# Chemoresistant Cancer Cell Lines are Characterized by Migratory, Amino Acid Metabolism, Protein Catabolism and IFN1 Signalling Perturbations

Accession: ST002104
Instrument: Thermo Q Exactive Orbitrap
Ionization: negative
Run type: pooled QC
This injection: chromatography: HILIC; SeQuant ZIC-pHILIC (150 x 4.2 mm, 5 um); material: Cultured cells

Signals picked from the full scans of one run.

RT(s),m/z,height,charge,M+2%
918,518.7259,1.2e6,-,-
918,414.8617,1.1e6,-,-
918,465.7692,1.1e6,-,-
918,558.7737,1.0e6,-,-
918,512.7670,9.8e5,-,-
918,672.6943,8.5e5,-,-
918,489.7723,8.2e5,-,-
918,624.7458,8.2e5,-,-
918,124.0014,7.7e5,-,-
918,556.7147,7.3e5,-,-
918,525.7265,7.2e5,-,-
918,289.9689,7.0e5,-,-
918,381.8411,6.6e5,-,-
918,529.7346,6.2e5,-,-
918,728.7132,6.1e5,-,-
918,469.7430,5.0e5,-,-
918,460.7943,4.8e5,-,-
918,346.8455,3.8e6,-,-
918,392.8542,3.7e6,-,-
918,330.8798,2.2e6,-,-
918,452.8101,1.8e6,-,-
918,388.8382,1.7e6,-,-
918,566.7297,1.2e6,-,-
918,437.7902,1.1e6,-,-
918,389.7844,9.9e5,-,-
918,383.8093,9.3e5,-,-
918,524.7203,9.1e5,-,-
918,440.8864,8.7e5,-,-
918,505.7305,8.7e5,-,-
918,682.7046,8.2e5,-,-
918,272.0055,8.0e5,-,-
918,674.6920,7.6e5,-,-
918,414.8148,7.4e5,-,-
918,384.8082,7.2e5,-,-
918,222.9153,6.5e5,-,-
918,490.7722,5.9e5,-,-
918,178.8149,5.8e5,-,-
918,284.8712,5.8e5,-,-
918,519.7514,5.5e5,-,-
918,418.7922,5.4e5,-,-
918,229.9349,5.4e5,-,-
918,648.6447,5.3e5,-,-
918,453.7466,5.0e5,-,-
918,225.7956,4.9e5,-,-
918,618.7299,4.9e5,-,-
918,166.9499,4.1e5,-,-
919,478.7323,2.6e6,-,-
919,242.8784,2.4e6,-,-
919,460.7671,2.3e6,-,-
919,406.8006,1.7e6,-,-
919,568.7256,1.6e6,-,-
919,576.7409,1.6e6,-,-
919,475.7527,1.6e6,-,-
919,494.7480,1.4e6,-,-
919,584.6966,1.3e6,1,-
919,622.7486,1.3e6,-,-
919,412.7887,1.2e6,-,-
919,495.7477,1.1e6,-,-
919,472.7720,1.0e6,-,-
919,442.7671,1.0e6,-,-
919,628.6837,9.8e5,-,-
919,646.6497,8.9e5,-,-
919,594.6497,8.0e5,-,-
919,493.7449,7.7e5,-,-
919,624.6885,7.5e5,-,-
919,690.6617,7.3e5,-,-
919,448.7947,6.9e5,-,-
919,394.7893,6.8e5,-,-
919,493.7804,6.7e5,-,-
919,552.7024,6.6e5,-,-
919,472.7443,6.4e5,-,-
919,189.9425,6.3e5,-,-
919,554.7605,5.7e5,-,-
919,502.7308,5.6e5,-,-
919,382.8115,5.5e5,-,-
919,152.8770,5.0e5,-,-
919,116.9513,4.7e5,-,-
920,189.9885,2.1e6,-,-
920,366.8084,2.0e6,-,-
920,634.6981,1.7e6,-,-
920,588.6906,1.5e6,-,-
920,413.7874,1.5e6,-,-
920,211.9705,1.5e6,-,-
920,570.7242,1.3e6,-,-
920,452.7487,1.1e6,-,-
920,269.9289,1.1e6,-,-
920,441.7672,1.0e6,-,-
920,498.7576,9.3e5,-,-
920,496.7477,9.3e5,-,-
920,388.7861,9.2e5,-,-
920,471.7457,9.1e5,-,-
920,447.7721,8.6e5,-,-
920,506.7543,8.6e5,-,-
920,259.9760,8.5e5,-,-
920,202.9338,8.2e5,-,-
920,264.9085,8.2e5,-,-
920,194.0043,8.2e5,-,-
920,466.7668,8.0e5,-,-
920,418.7625,7.8e5,-,-
920,390.7834,7.7e5,-,-
920,463.7637,6.8e5,-,-
920,282.8743,6.6e5,-,-
920,292.8274,6.1e5,-,-
920,564.7128,5.7e5,-,-
920,553.7038,5.7e5,-,-
920,332.8769,5.4e5,-,-
920,251.9629,4.9e5,-,-
920,268.7857,4.3e5,-,-
921,528.7342,3.4e6,-,-
921,214.0483,2.5e6,-,-
921,520.7216,2.4e6,1,81
921,464.7602,2.2e6,-,-
921,451.7496,1.3e6,-,-
921,533.7115,1.3e6,-,-
921,359.8067,9.7e5,-,-
921,692.6573,9.5e5,-,-
921,450.7514,9.3e5,-,-
921,397.7684,8.8e5,-,-
921,417.7655,8.3e5,-,-
921,247.9470,8.1e5,-,-
921,419.7625,7.5e5,-,-
921,327.8877,7.1e5,-,-
921,484.7228,6.4e5,-,-
921,400.7886,6.2e5,-,-
921,590.6835,5.8e5,-,-
921,370.7863,5.5e5,-,-
921,361.8041,4.8e5,-,-
921,137.0404,4.5e5,-,-
921,682.6477,4.5e5,-,-
921,152.8899,4.4e5,-,-
922,154.0119,1.6e6,-,-
922,542.6818,1.0e6,-,-
922,447.7428,9.1e5,-,-
922,189.0045,9.0e5,-,-
922,582.6758,8.7e5,-,-
922,479.7298,8.5e5,-,-
922,684.6433,8.2e5,-,-
922,504.7317,8.0e5,-,-
922,476.7520,8.0e5,-,-
922,542.7264,5.7e5,-,-
922,271.9259,5.6e5,-,-
922,365.7810,5.2e5,-,-
922,340.8328,4.9e5,-,-
922,561.6899,4.9e5,-,-
922,505.6977,4.8e5,-,-
923,131.0460,2.0e6,-,-
923,580.6755,1.6e6,-,-
923,644.6515,1.3e6,-,-
923,427.7467,1.1e6,-,-
923,428.7452,1.1e6,-,-
923,399.7661,9.1e5,-,-
923,642.6553,9.0e5,-,-
923,456.7255,8.9e5,-,-
923,509.7087,8.5e5,-,-
923,191.9856,7.9e5,-,-
923,487.7032,7.1e5,-,-
923,686.6421,7.0e5,-,-
923,448.7420,6.7e5,-,-
923,356.8233,6.6e5,-,-
923,499.7229,6.3e5,-,-
923,640.6320,6.3e5,-,-
923,510.7073,6.0e5,-,-
923,296.8248,4.2e5,-,-
924,596.6464,2.5e6,-,-
924,274.8393,1.8e6,-,-
924,424.7391,1.3e6,-,-
924,636.6372,1.1e6,-,-
924,454.7175,1.1e6,-,-
924,485.7053,1.1e6,-,-
924,516.7070,1.0e6,-,-
924,515.6840,8.6e5,-,-
924,446.7441,6.7e5,-,-
924,506.6983,6.3e5,-,-
924,652.6051,5.7e5,-,-
924,451.7195,5.5e5,-,-
924,702.6111,5.3e5,-,-
924,533.6748,5.0e5,-,-
924,658.6484,3.9e5,-,-
925,236.8657,3.5e6,-,-
925,270.8452,2.9e6,-,-
925,338.8366,1.2e6,-,-
925,460.6975,1.2e6,-,-
925,452.7191,1.1e6,-,-
925,196.8699,8.6e5,-,-
925,400.8380,6.1e5,-,-
925,345.7858,4.7e5,-,-
926,489.6731,1.4e6,-,-
926,670.5438,6.1e5,-,-
926,379.7409,5.0e5,-,-
927,398.8397,2.1e6,-,-
927,540.6247,1.8e6,-,-
927,461.7031,1.6e6,-,-
927,610.5947,1.5e6,-,-
927,332.7502,9.1e5,-,-
927,525.6364,9.0e5,-,-
927,499.6742,8.7e5,-,-
927,456.6972,7.5e5,-,-
927,203.8895,7.4e5,-,-
927,785.4735,6.4e5,-,-
927,646.5850,6.4e5,-,-
927,431.7242,6.3e5,-,-
927,435.7206,6.3e5,-,-
927,734.4672,5.6e5,-,-
927,437.6974,5.2e5,-,-
927,662.5449,5.2e5,-,-
927,876.4052,4.5e5,-,-
927,646.5263,3.9e5,-,-
928,330.7532,3.7e6,-,-
928,796.4183,3.3e6,-,-
928,178.9071,2.6e6,-,-
928,789.4651,2.4e6,-,-
928,424.7107,2.4e6,-,-
928,542.6223,2.3e6,-,-
928,440.6767,1.5e6,-,-
928,622.5429,1.5e6,-,-
928,647.5278,1.4e6,-,-
928,649.5256,1.2e6,-,-
928,550.6802,1.2e6,-,-
928,666.5564,1.2e6,-,-
928,779.5554,1.2e6,-,-
928,589.5696,1.2e6,-,-
928,648.5263,1.2e6,-,-
928,428.7051,1.2e6,-,-
928,557.6317,1.1e6,-,-
928,644.5724,1.0e6,-,-
928,551.6382,9.8e5,-,-
928,708.4835,7.7e5,-,-
928,404.7426,7.7e5,-,-
928,588.5711,7.6e5,-,-
928,463.6702,6.6e5,-,-
928,705.4891,5.9e5,-,-
928,850.3844,5.6e5,-,-
928,585.5909,5.6e5,-,-
928,472.6544,5.6e5,-,-
928,468.7027,5.3e5,-,-
928,180.9043,5.2e5,-,-
928,701.5073,5.1e5,-,-
928,479.6913,4.7e5,-,-
928,432.7665,3.9e5,-,-
928,176.9100,3.7e6,-,-
928,446.6699,3.4e6,-,-
928,368.7480,3.4e6,-,-
928,794.4200,3.1e6,-,-
928,558.5925,3.1e6,-,-
928,382.7201,2.9e6,-,-
928,312.7870,2.6e6,-,-
928,618.5480,2.4e6,1,96
928,564.5840,2.2e6,-,-
928,792.4222,2.1e6,-,-
928,156.8775,1.9e6,-,-
928,784.5157,1.7e6,-,-
928,798.4153,1.6e6,-,-
928,676.5066,1.5e6,1,81
928,448.6669,1.5e6,-,-
928,468.6737,1.3e6,-,-
928,520.6608,1.3e6,-,-
928,492.7203,1.3e6,-,-
928,555.6356,1.2e6,-,-
928,517.6497,1.2e6,-,-
928,616.5505,1.1e6,1,-
928,664.5542,1.1e6,-,-
928,545.7244,1.1e6,-,-
928,547.7208,1.1e6,-,-
928,495.6816,1.0e6,-,-
928,788.5098,1.0e6,-,-
928,422.7143,1.0e6,-,-
928,600.5839,9.7e5,-,-
928,679.5033,9.6e5,-,-
928,526.6339,9.4e5,-,-
928,516.6507,9.2e5,-,-
928,548.6823,8.7e5,-,-
928,480.6710,8.6e5,-,-
928,707.4829,8.4e5,-,-
928,639.5441,8.3e5,-,-
928,782.5170,8.2e5,-,-
928,532.6103,7.9e5,-,-
928,781.5524,7.6e5,-,-
928,680.5016,7.6e5,-,-
928,672.5310,7.3e5,-,-
928,538.6292,7.1e5,-,-
928,878.3972,7.0e5,-,-
928,777.5590,6.8e5,-,-
928,437.7217,6.8e5,-,-
928,490.7223,6.7e5,-,-
928,439.7189,6.5e5,-,-
928,581.5835,6.5e5,-,-
928,508.6230,6.3e5,-,-
928,436.7600,6.1e5,-,-
928,559.6301,6.0e5,-,-
928,350.7851,5.9e5,-,-
928,614.5865,5.7e5,-,-
928,709.4822,5.7e5,-,-
928,352.7826,5.5e5,-,-
928,825.3975,5.5e5,-,-
928,493.6474,5.4e5,-,-
928,485.7679,5.2e5,-,-
928,792.9422,5.1e5,-,-
928,434.7626,5.1e5,-,-
928,205.0059,5.1e5,-,-
928,774.6001,4.8e5,-,-
928,489.7626,4.7e5,-,-
928,216.8330,4.6e5,-,-
928,441.7159,4.5e5,-,-
929,484.6655,2.8e6,-,-
929,544.6215,2.1e6,1,-
929,486.6643,2.1e6,-,-
929,791.4639,1.6e6,-,-
929,787.4679,1.3e6,-,-
929,556.5976,1.2e6,-,-
929,497.6788,1.1e6,-,-
929,148.9798,1.1e6,-,-
929,590.5681,1.0e6,-,-
929,554.6757,1.0e6,-,-
929,786.5054,9.9e5,-,-
929,793.4580,9.7e5,-,-
929,518.6509,9.6e5,-,-
929,591.5669,9.5e5,-,-
929,648.5867,9.4e5,-,-
929,494.7176,9.4e5,-,-
929,736.4623,9.3e5,1,77
929,378.7592,8.8e5,-,-
929,566.5814,8.8e5,-,-
929,205.8865,8.1e5,-,-
929,218.8777,8.1e5,-,-
929,474.6518,8.1e5,-,-
929,438.6975,8.0e5,-,-
929,602.5805,7.9e5,-,-
929,547.6315,7.1e5,-,-
929,852.3807,7.0e5,-,-
929,616.0710,5.7e5,-,-
929,582.5880,5.6e5,-,-
929,542.7660,5.4e5,-,-
929,533.6082,5.2e5,-,-
929,549.7180,5.1e5,-,-
929,531.6111,4.9e5,-,-
929,354.7807,4.1e5,-,-
930,388.7117,3.2e6,-,-
930,482.6672,2.7e6,-,-
930,426.7069,2.4e6,-,-
930,606.5990,1.9e6,-,-
930,506.6261,1.9e6,-,-
930,430.7267,1.7e6,-,-
930,457.6958,1.6e6,-,-
930,552.6785,1.4e6,-,-
930,459.6930,1.4e6,-,-
930,498.6366,1.3e6,-,-
930,467.6767,1.2e6,-,-
930,203.0090,1.2e6,-,-
930,390.7084,1.1e6,-,-
930,238.8632,1.1e6,-,-
930,511.6750,1.0e6,-,-
930,612.5900,9.3e5,-,-
930,668.5508,9.2e5,-,-
930,646.5763,8.9e5,-,-
930,429.7151,8.6e5,-,-
930,818.4441,7.7e5,-,-
930,522.6567,7.6e5,-,-
930,800.4128,7.6e5,-,-
930,204.9412,7.5e5,-,-
930,669.5233,7.4e5,-,-
930,671.5276,7.4e5,-,-
930,487.7655,6.9e5,-,-
930,650.5236,6.9e5,-,-
930,854.3782,6.4e5,-,-
930,369.7597,6.4e5,-,-
930,823.4020,6.0e5,-,-
930,776.5977,4.6e5,-,-
930,380.7383,4.1e5,-,-
930,464.6689,4.0e5,-,-
930,132.8627,3.9e5,-,-
931,550.6382,3.8e6,-,-
931,608.5966,2.3e6,-,-
931,364.7545,2.1e6,-,-
931,488.6843,1.9e6,-,-
931,590.6301,1.9e6,-,-
931,521.6580,1.4e6,-,-
931,487.6733,1.2e6,-,-
931,274.7917,1.2e6,-,-
931,527.6326,1.1e6,-,-
931,466.6770,1.1e6,-,-
931,469.6746,8.6e5,-,-
931,509.6724,7.6e5,-,-
931,820.4436,6.7e5,-,-
931,642.5756,6.1e5,-,-
931,660.5387,5.4e5,-,-
931,154.8739,4.6e5,-,-
932,272.8422,3.4e6,-,-
932,234.8686,3.3e6,-,-
932,548.6411,3.0e6,1,-
932,532.6715,2.8e6,-,-
932,376.7613,2.8e6,-,-
932,372.7681,2.4e6,-,-
932,552.6350,2.3e6,1,47
932,494.6761,2.2e6,-,-
932,458.6949,1.8e6,-,-
932,592.6269,1.6e6,-,-
932,656.6029,1.5e6,-,-
932,370.7439,1.4e6,-,-
932,464.6986,1.1e6,-,-
932,512.6743,1.0e6,-,-
